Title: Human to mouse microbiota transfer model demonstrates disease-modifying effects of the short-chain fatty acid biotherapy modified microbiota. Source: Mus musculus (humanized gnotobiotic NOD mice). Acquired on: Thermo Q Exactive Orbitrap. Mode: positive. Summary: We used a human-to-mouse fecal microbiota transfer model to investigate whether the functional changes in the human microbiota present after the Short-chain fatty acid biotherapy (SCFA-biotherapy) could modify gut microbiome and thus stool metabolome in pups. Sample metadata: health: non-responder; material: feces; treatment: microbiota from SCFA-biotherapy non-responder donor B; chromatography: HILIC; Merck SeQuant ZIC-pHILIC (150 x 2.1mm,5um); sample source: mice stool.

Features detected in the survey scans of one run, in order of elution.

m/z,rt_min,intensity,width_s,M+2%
519.160,6.28,1.1e6,22,-
271.024,6.28,1.1e6,14,-
270.098,6.30,4.9e6,79,-
236.092,6.30,3.1e6,61,-
140.071,6.30,2.2e6,61,-
274.129,6.30,1.8e6,83,-
203.092,6.30,1.3e6,37,-
202.108,6.32,1.7e6,88,-
344.170,6.32,1.3e6,54,-
358.149,6.32,1.2e6,99,-
255.066,6.32,1.2e6,44,-
196.061,6.32,1.1e6,77,-
374.144,6.32,1.1e6,29,-
100.064,6.32,1.1e6,5,-
326.159,6.33,5.0e6,42,-
225.076,6.33,3.3e6,43,-
238.129,6.33,1.5e6,56,-
129.055,6.33,1.3e6,55,-
324.107,6.33,1.1e6,28,-
302.160,6.33,1.1e6,52,-
174.077,6.35,3.2e6,76,-
199.145,6.35,3.2e6,39,-
255.134,6.35,2.1e6,85,-
271.106,6.35,1.7e6,23,-
343.158,6.35,1.6e6,30,-
234.077,6.35,1.4e6,67,-
197.093,6.35,1.1e6,51,-
329.135,6.35,1.1e6,35,-
294.097,6.36,4.5e6,77,-
260.113,6.36,2.0e6,67,-
216.087,6.39,1.2e6,87,-
156.066,6.41,2.2e6,70,-
564.140,6.41,1.9e6,42,-
100.082,6.41,1.1e6,7,-
426.176,6.41,1.1e6,47,-
351.168,6.41,1.1e6,30,-
104.071,6.42,1.2e6,17,-
134.081,6.44,2.1e6,71,-
383.154,6.44,1.8e6,79,-
166.087,6.44,1.4e6,80,-
334.090,6.45,1.8e6,57,-
218.103,6.45,1.6e6,66,-
141.114,6.45,1.5e6,76,-
237.087,6.50,1.2e6,34,-
100.082,6.51,1.1e6,11,-
285.157,6.53,2.1e6,50,-
192.139,6.76,1.3e6,58,-
130.159,6.76,1.2e6,77,-
274.101,6.80,1.6e6,60,-
295.080,6.87,1.8e6,64,-
625.451,7.36,1.1e6,40,-
276.196,7.39,1.9e6,56,-
144.982,7.45,4.2e6,15,-
271.061,7.45,2.7e6,15,-
146.981,7.45,2.0e6,16,-
518.349,7.49,1.9e6,24,-
195.123,7.49,1.1e6,14,-
362.254,7.54,2.5e6,6,-
524.372,7.55,2.1e6,7,-
621.314,7.55,1.7e6,11,-
293.212,7.55,1.3e6,9,-
229.144,7.55,1.1e6,5,-
522.355,7.57,1.8e6,6,-
245.187,7.57,1.6e6,6,-
395.161,7.57,1.1e6,16,-
281.092,7.58,2.6e6,6,-
945.505,7.58,2.4e6,7,-
520.340,7.58,1.7e6,5,-
453.846,7.58,1.7e6,5,-
113.335,7.58,1.1e6,5,-
701.494,7.60,3.2e6,5,-
556.300,7.60,2.6e6,12,-
394.150,7.60,1.7e6,28,-
355.186,7.60,1.6e6,10,-
263.103,7.60,1.4e6,3,-
183.066,7.60,1.2e6,4,-
401.208,7.61,5.0e6,6,-
302.306,7.61,3.6e6,9,-
351.154,7.61,2.8e6,11,-
368.133,7.61,2.5e6,66,-
242.139,7.61,1.7e6,20,-
436.161,7.61,1.4e6,9,-
482.325,7.61,1.1e6,5,-
354.155,7.63,5.3e6,5,-
426.263,7.63,4.9e6,5,-
368.171,7.63,4.6e6,5,-
370.150,7.63,4.1e6,15,-
323.124,7.63,3.9e6,5,-
296.149,7.63,3.7e6,7,-
498.326,7.63,3.7e6,6,-
364.139,7.63,3.3e6,7,-
363.155,7.63,3.2e6,11,-
468.187,7.63,3.1e6,6,-
322.128,7.63,3.1e6,35,-
308.149,7.63,2.9e6,6,-
408.165,7.63,2.9e6,9,-
447.129,7.63,2.7e6,5,-
320.113,7.63,2.6e6,13,-
336.144,7.63,2.5e6,8,-
290.139,7.63,2.5e6,5,-
322.143,7.63,2.5e6,6,-
356.171,7.63,2.5e6,5,-
358.149,7.63,2.5e6,44,-
380.171,7.63,2.5e6,7,-
327.107,7.63,2.4e6,12,-
298.096,7.63,2.4e6,5,-
338.160,7.63,2.4e6,5,-
337.140,7.63,2.3e6,12,-
359.230,7.63,2.3e6,5,-
268.131,7.63,2.3e6,6,-
332.151,7.63,2.3e6,5,-
389.171,7.63,2.2e6,5,-
316.119,7.63,2.2e6,34,-
334.129,7.63,2.2e6,10,-
426.177,7.63,2.2e6,10,-
304.119,7.63,2.1e6,15,-
350.208,7.63,2.1e6,8,-
473.215,7.63,2.1e6,6,-
512.204,7.63,2.0e6,5,-
395.182,7.63,2.0e6,12,-
423.177,7.63,1.9e6,29,-
407.183,7.63,1.9e6,9,-
466.171,7.63,1.9e6,7,-
376.140,7.63,1.9e6,10,-
379.103,7.63,1.7e6,9,-
279.171,7.63,1.7e6,9,-
212.129,7.63,1.6e6,13,-
280.155,7.63,1.5e6,32,-
313.177,7.63,1.5e6,6,-
300.291,7.63,1.4e6,7,-
478.293,7.63,1.4e6,5,-
480.188,7.63,1.3e6,6,-
480.309,7.63,1.3e6,6,-
410.145,7.63,1.3e6,27,-
400.270,7.63,1.2e6,5,-
390.155,7.63,1.2e6,5,-
362.161,7.63,1.2e6,7,-
310.147,7.64,5.4e6,7,-
206.118,7.64,5.2e6,5,-
258.145,7.64,4.8e6,6,-
452.313,7.64,4.8e6,5,-
352.139,7.64,4.8e6,9,-
326.270,7.64,4.7e6,5,-
325.176,7.64,4.7e6,7,-
337.176,7.64,4.6e6,6,-
306.134,7.64,4.5e6,6,-
300.143,7.64,4.5e6,58,-
355.205,7.64,4.2e6,6,-
416.338,7.64,4.1e6,5,-
341.170,7.64,4.1e6,34,-
430.317,7.64,4.0e6,5,-
266.124,7.64,4.0e6,6,-
321.218,7.64,3.8e6,10,-
460.292,7.64,3.7e6,6,-
323.160,7.64,3.7e6,12,-
372.165,7.64,3.7e6,6,-
384.163,7.64,3.6e6,5,-
154.087,7.64,3.6e6,5,-
308.112,7.64,3.5e6,27,-
237.124,7.64,3.4e6,7,-
396.166,7.64,3.4e6,12,-
336.254,7.64,3.3e6,5,-
414.322,7.64,3.3e6,5,-
402.286,7.64,3.3e6,5,-
366.155,7.64,3.2e6,7,-
361.140,7.64,3.2e6,9,-
448.281,7.64,3.1e6,5,-
595.351,7.64,3.1e6,5,-
280.118,7.64,3.0e6,11,-
321.144,7.64,3.0e6,9,-
466.292,7.64,3.0e6,5,-
287.197,7.64,3.0e6,4,-
444.297,7.64,2.9e6,5,-
450.297,7.64,2.9e6,5,-
484.303,7.64,2.8e6,5,-
196.134,7.64,2.8e6,4,-
365.171,7.64,2.7e6,8,-
200.140,7.64,2.7e6,5,-
263.140,7.64,2.7e6,12,-
349.176,7.64,2.7e6,6,-
302.161,7.64,2.6e6,5,-
348.144,7.64,2.6e6,7,-
412.306,7.64,2.6e6,4,-
266.139,7.64,2.6e6,10,-
231.171,7.64,2.6e6,5,-
330.154,7.64,2.5e6,26,-
384.286,7.64,2.5e6,7,-
360.275,7.64,2.5e6,11,-
184.109,7.64,2.4e6,5,-
432.243,7.64,2.4e6,5,-
305.150,7.64,2.4e6,5,-
330.264,7.64,2.4e6,5,-
434.257,7.64,2.4e6,7,-
360.254,7.64,2.2e6,5,-
262.108,7.64,2.2e6,9,-
477.141,7.64,2.2e6,5,-
235.119,7.64,2.2e6,7,-
350.123,7.64,2.2e6,23,-
208.134,7.64,2.1e6,6,-
424.161,7.64,2.1e6,11,-
